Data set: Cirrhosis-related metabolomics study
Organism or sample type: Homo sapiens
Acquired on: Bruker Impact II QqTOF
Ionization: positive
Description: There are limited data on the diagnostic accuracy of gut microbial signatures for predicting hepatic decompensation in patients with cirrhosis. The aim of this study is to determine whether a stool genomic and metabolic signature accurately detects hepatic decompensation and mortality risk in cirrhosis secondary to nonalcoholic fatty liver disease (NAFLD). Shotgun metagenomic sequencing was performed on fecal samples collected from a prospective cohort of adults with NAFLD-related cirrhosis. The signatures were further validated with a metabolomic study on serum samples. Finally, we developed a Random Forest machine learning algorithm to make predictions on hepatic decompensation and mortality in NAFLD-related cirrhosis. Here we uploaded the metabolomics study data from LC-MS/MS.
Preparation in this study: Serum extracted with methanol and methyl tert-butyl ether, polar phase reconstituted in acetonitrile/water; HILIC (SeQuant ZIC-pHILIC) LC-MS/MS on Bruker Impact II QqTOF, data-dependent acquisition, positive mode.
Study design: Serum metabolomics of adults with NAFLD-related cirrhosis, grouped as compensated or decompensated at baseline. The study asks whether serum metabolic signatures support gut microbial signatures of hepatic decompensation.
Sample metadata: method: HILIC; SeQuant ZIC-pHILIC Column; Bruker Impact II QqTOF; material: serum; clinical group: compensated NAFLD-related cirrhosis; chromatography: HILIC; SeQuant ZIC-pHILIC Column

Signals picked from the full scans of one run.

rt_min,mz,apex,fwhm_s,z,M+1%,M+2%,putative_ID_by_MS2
9.37,782.570,3.9e3,30,1,48,-,
9.37,786.600,3.7e3,32,1,52,21,
9.42,223.093,6.7e4,15,1,9,4,C7H15N2O6+
9.42,175.108,5.9e4,9,-,-,-,
9.47,118.087,1.3e6,12,1,6,-,
9.47,72.081,4.7e5,12,1,4,-,
9.47,585.271,4.6e4,12,1,38,-,
9.47,298.150,1.5e4,9,-,-,-,
9.51,205.097,8.5e5,9,1,11,-,
9.51,182.082,7.2e5,9,1,9,-,
9.51,114.066,5.7e5,9,-,-,-,
9.51,188.071,5.0e5,9,1,11,-,
9.51,165.055,1.6e5,9,-,-,-,
9.51,136.076,1.2e5,9,-,-,-,C8H10NO+
9.51,258.110,8.3e4,12,1,9,-,C8H21NO6P+
9.51,229.155,3.8e4,12,-,-,-,
9.51,123.045,2.6e4,9,-,-,-,
9.51,104.071,2.1e4,14,-,-,-,
9.51,146.060,1.9e4,9,-,-,-,
9.51,159.092,1.5e4,9,-,-,-,
9.51,119.049,1.1e4,9,-,-,-,
9.51,144.081,1.1e4,9,-,-,-,
9.51,118.066,7.7e3,9,-,-,-,
9.51,129.103,3.6e3,15,-,-,-,
9.51,247.129,2.8e3,21,-,-,-,
9.57,246.207,1.8e5,9,-,-,-,C13H28NO3+
9.57,198.098,1.2e5,12,1,8,1,
9.57,180.087,5.1e4,12,1,7,-,
9.57,163.061,2.5e4,15,1,6,-,
9.57,145.050,1.3e4,12,-,-,-,
9.57,85.029,4.8e3,14,-,-,-,
9.57,162.077,3.7e3,12,-,-,-,
9.62,132.077,1.6e5,13,1,5,-,
9.67,104.107,1.5e6,13,1,6,-,
9.67,207.207,4.6e4,6,-,-,-,
9.71,154.059,2.9e3,7,-,-,-,
9.78,129.066,1.1e5,10,1,5,-,C5H9N2O2+
9.78,383.115,6.2e3,13,1,19,-,
9.78,83.060,3.7e3,10,-,-,-,
9.83,90.055,2.3e5,12,1,3,-,
9.83,180.087,4.1e4,16,1,8,-,C6H14NO5+
9.83,203.053,1.8e4,16,1,10,-,
9.83,166.054,1.2e4,12,-,-,-,
9.83,270.119,1.2e4,12,-,-,-,
9.83,145.050,1.2e4,16,1,7,-,
9.83,127.039,4.4e3,16,-,-,-,
9.83,187.097,3.5e3,13,-,-,-,
9.83,169.086,3.2e3,13,-,-,-,
9.88,116.071,2.8e3,19,-,-,-,
9.92,169.036,7.6e4,10,1,6,-,
9.92,134.082,7.3e3,10,-,-,-,
9.92,212.096,5.7e3,20,-,-,-,
9.97,120.066,1.4e5,10,1,4,1,
9.99,102.055,2.0e4,12,1,6,-,
9.99,74.060,1.9e4,12,-,-,-,
10.04,168.077,3.5e4,12,1,9,-,
10.05,142.048,6.3e3,6,-,-,-,
10.05,213.074,3.0e3,5,-,-,-,
10.16,169.059,1.3e4,12,1,9,-,
10.17,293.146,3.5e3,5,-,-,-,C10H21N4O6+
10.20,147.077,7.9e5,11,1,5,1,C5H10N2O3 [M+H]+
10.25,130.050,4.6e5,11,1,5,1,
10.25,118.061,3.1e4,11,-,-,-,C3H8N3O2+
10.25,84.044,2.3e4,11,-,-,-,
10.25,101.071,1.8e4,11,1,5,-,
10.30,711.070,1.4e4,21,1,29,-,
10.30,212.095,1.2e4,17,-,-,-,C7H18NO4S+
10.30,605.064,1.0e4,18,-,-,-,
10.30,606.062,7.1e3,18,-,-,-,
10.30,198.098,6.6e3,20,1,14,-,
10.30,203.054,6.0e3,9,-,-,-,
10.30,656.068,4.4e3,21,-,-,-,
10.30,499.057,4.0e3,18,-,-,-,
10.30,793.572,3.4e3,18,-,-,-,
10.30,791.572,3.3e3,15,-,-,-,
10.30,719.059,3.2e3,21,-,-,-,
10.30,795.567,3.0e3,18,1,68,41,
10.30,497.060,2.9e3,21,-,-,-,
10.35,76.039,4.1e4,12,-,-,-,
10.35,713.066,1.7e4,18,1,24,84,
10.35,607.061,9.8e3,18,1,51,57,
10.35,137.071,8.9e3,18,1,9,-,
10.35,658.066,8.6e3,21,-,-,-,
10.35,660.063,8.4e3,18,1,11,71,
10.35,717.060,7.9e3,21,-,-,-,
10.35,115.087,7.4e3,21,-,-,-,
10.35,709.073,7.3e3,21,1,22,-,
10.35,185.081,6.3e3,15,-,-,-,
10.35,603.066,5.1e3,18,-,-,-,
10.35,604.065,4.8e3,18,-,-,-,
10.35,180.087,4.4e3,18,-,-,-,
10.35,179.040,4.1e3,18,-,-,-,
10.35,203.092,3.6e3,12,-,-,-,
10.35,792.571,3.6e3,18,-,-,-,
10.35,794.568,3.5e3,18,-,-,-,
10.35,113.108,3.1e3,15,-,-,-,
10.35,664.058,3.1e3,21,-,-,-,
10.35,177.044,2.8e3,21,-,-,-,
10.40,126.022,3.0e4,12,-,-,-,C2H7NO3S [M+H]+
10.40,141.055,4.6e3,12,-,-,-,
10.45,87.055,8.2e3,9,-,-,-,
10.45,116.035,4.5e3,9,-,-,-,
10.50,176.103,3.4e5,12,1,7,1,Citrulline; C6H13N3O3 [M+H]+
10.50,159.077,2.2e5,12,1,7,-,
10.50,133.061,6.0e4,12,1,6,-,
10.50,113.071,1.5e4,12,-,-,-,
10.50,116.071,5.5e3,18,-,-,-,
10.50,70.065,3.9e3,12,-,-,-,
10.50,130.098,3.3e3,15,-,-,-,
10.55,148.061,6.8e5,15,1,6,1,
10.55,102.055,5.7e4,15,1,4,-,
10.55,84.044,2.7e4,15,-,-,-,
10.55,162.077,6.2e3,15,-,-,-,
10.60,170.043,5.9e3,15,-,-,-,
10.65,106.050,2.5e4,15,1,5,-,
10.65,280.139,1.4e4,23,1,17,-,C11H22NO7+
10.65,294.155,7.8e3,35,1,17,-,
10.65,310.113,7.0e3,18,1,11,12,
10.70,195.032,1.2e4,9,-,-,-,C6H11O5S+
10.70,223.093,6.9e3,18,-,-,-,C7H15N2O6+
10.70,276.119,6.2e3,12,-,-,-,C10H18N3O6+
10.70,262.129,6.1e3,23,-,-,-,
10.70,288.075,4.2e3,12,-,-,-,
10.70,276.144,3.5e3,23,1,16,-,
10.70,234.097,3.3e3,14,-,-,-,
10.70,252.108,2.8e3,19,-,-,-,C9H18NO7+
10.75,205.083,3.4e3,11,-,-,-,Glutamylglycine; C7H12N2O5 [M+H]+
10.79,134.045,7.6e3,15,-,-,-,C4H7NO4 [M+H]+
10.90,198.098,3.1e3,11,-,-,-,
10.95,203.053,7.9e3,8,1,8,-,
10.95,383.116,4.5e3,8,-,-,-,
11.02,309.129,3.2e3,28,-,-,-,C11H21N2O8+
11.07,214.035,3.7e3,7,-,-,-,
11.23,98.975,2.8e3,36,-,-,-,
12.04,156.077,4.0e4,59,-,-,-,histidine; C6H9N3O2 [M+H]+
12.04,110.071,7.1e3,51,-,-,-,C5H8N3+
12.04,241.031,7.7e3,15,1,13,15,Cystine; C6H12N2O4S2 [M+H]+
12.08,157.080,3.2e3,58,1,13,-,
12.52,111.056,4.4e3,91,-,-,-,
12.56,178.059,3.3e3,34,-,-,-,
12.65,170.093,2.7e4,43,-,-,-,C7H12N3O2+
12.77,133.028,3.1e4,11,-,-,-,
12.77,315.231,3.8e3,15,1,26,-,C21H31O2+
12.77,310.192,3.3e3,15,-,-,-,
13.02,170.093,2.5e4,29,-,-,-,C7H12N3O2+
13.54,178.059,3.7e3,66,-,-,-,
14.43,203.150,9.0e3,23,-,-,-,Symmetric dimethylarginine; C8H18N4O2 [M+H]+
14.53,190.164,3.2e3,18,-,-,-,
14.61,189.160,2.9e4,19,-,-,-,Nepsilon;nepsilon;nepsilon-trimethyllysine; C9H20N2O2 [M+H]+
14.80,175.145,3.5e3,15,-,-,-,
15.34,161.129,9.5e3,16,1,11,-,N-Methyllysine; C7H16N2O2 [M+H]+
15.52,83.021,2.8e3,69,-,-,-,
15.81,309.165,6.5e3,21,-,-,-,fructosyl-lysine; C12H24N2O7 [M+H]+
15.98,295.150,3.6e3,12,-,-,-,C11H23N2O7+
16.13,131.090,8.4e3,18,-,-,-,
16.18,147.113,3.7e5,18,1,6,1,
16.18,129.103,7.4e3,16,-,-,-,
16.18,169.095,6.1e3,25,-,-,-,
16.19,130.087,1.3e5,18,-,-,-,C6H12NO2+
16.19,84.081,1.2e4,18,-,-,-,
16.19,293.218,9.0e3,19,-,-,-,
16.56,265.187,7.3e3,17,1,10,-,C10H25N4O4+
16.59,115.087,1.8e4,20,-,-,-,
16.60,133.098,1.2e5,18,1,6,1,C5H13N2O2+
16.60,116.071,6.4e4,19,1,6,-,
16.60,70.065,5.2e3,18,-,-,-,
16.66,189.135,9.5e3,21,1,11,-,Homoarginine; C7H16N4O2 [M+H]+
16.66,155.080,3.9e3,21,-,-,-,
16.99,371.212,4.6e3,8,-,-,-,
17.03,175.119,9.9e4,21,1,8,1,
17.03,130.098,3.7e3,14,-,-,-,
17.13,197.101,2.0e4,15,1,9,-,Arginine; C6H14N4O2 [M+Na]+
17.13,486.976,4.8e3,15,-,-,-,
17.13,568.980,3.8e3,15,-,-,-,
17.13,179.091,3.5e3,15,-,-,-,
17.18,219.083,1.6e4,21,1,9,-,
17.18,650.982,3.3e3,18,-,-,-,
17.18,814.987,3.1e3,21,-,-,-,
17.18,732.984,2.8e3,21,-,-,-,
17.23,383.089,6.1e3,18,1,15,-,
17.23,788.003,4.0e3,51,2,60,-,
17.23,706.001,4.0e3,51,-,-,-,
17.23,547.094,3.5e3,18,-,-,-,
17.23,301.086,3.4e3,18,-,-,-,
17.23,465.092,3.0e3,18,1,20,-,
17.33,500.992,3.0e4,56,1,15,-,
17.33,172.980,1.2e4,56,-,-,-,
17.33,90.977,6.0e3,65,-,-,-,
17.33,583.999,3.2e3,59,-,-,-,
17.38,105.996,1.9e4,53,-,-,-,
17.38,664.998,1.7e4,53,1,18,-,
17.38,829.004,1.2e4,53,1,24,10,
17.44,713.008,1.1e4,45,1,20,-,
17.44,336.985,4.5e3,56,-,-,-,
17.44,959.517,3.3e3,39,-,-,-,
17.49,351.001,1.2e5,42,1,11,2,
17.49,720.016,2.6e4,39,1,18,2,
17.49,720.518,1.1e4,36,2,44,-,
17.49,672.007,8.3e3,45,1,16,-,
17.49,836.515,5.1e3,39,-,-,-,
